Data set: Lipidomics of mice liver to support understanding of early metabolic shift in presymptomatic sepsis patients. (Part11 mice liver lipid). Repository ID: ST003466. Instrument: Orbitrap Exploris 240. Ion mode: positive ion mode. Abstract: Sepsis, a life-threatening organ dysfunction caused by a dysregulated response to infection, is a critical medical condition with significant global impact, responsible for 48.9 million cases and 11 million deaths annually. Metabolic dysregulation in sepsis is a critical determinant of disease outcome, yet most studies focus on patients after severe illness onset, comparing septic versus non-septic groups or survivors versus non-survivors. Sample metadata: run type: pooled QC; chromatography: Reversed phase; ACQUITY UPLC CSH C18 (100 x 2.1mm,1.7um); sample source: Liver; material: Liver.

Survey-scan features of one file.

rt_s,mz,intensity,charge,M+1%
398,744.554,3.8e7,1,47
399,764.522,9.3e6,1,50
399,369.352,5.4e6,1,28
401,703.575,6.6e7,1,45
403,830.558,7.1e6,1,25
406,740.522,2.4e7,1,45
407,806.569,2.3e9,1,52
407,202.078,1.3e7,1,11
407,828.551,4.2e7,1,51
407,825.543,6.1e6,2,96
408,1220.842,5.0e6,2,105
409,844.525,1.1e7,1,57
410,770.570,1.0e7,1,44
412,912.197,5.9e6,1,90
419,854.567,9.7e6,1,53
420,832.585,1.9e8,1,54
420,836.544,1.0e7,1,56
429,744.260,4.2e8,1,69
429,772.292,1.6e7,1,70
429,667.177,6.0e6,1,60
431,760.200,6.7e6,1,78
432,732.554,5.6e7,1,43
432,536.165,1.2e7,1,50
435,904.591,7.2e7,1,53
435,887.564,1.7e7,1,54
437,627.535,1.1e7,1,53
437,782.569,2.3e9,1,49
437,858.599,8.4e6,1,51
438,764.522,5.1e8,1,48
438,202.078,1.5e7,1,12
441,786.504,5.4e6,-,-
442,804.551,2.8e7,1,48
442,820.524,7.4e6,1,54
448,830.567,1.1e7,1,52
448,880.261,1.8e7,1,80
448,908.293,1.0e7,1,86
448,894.277,7.3e6,1,76
448,816.263,6.5e6,1,65
449,760.201,7.4e7,1,72
450,852.230,7.3e7,1,78
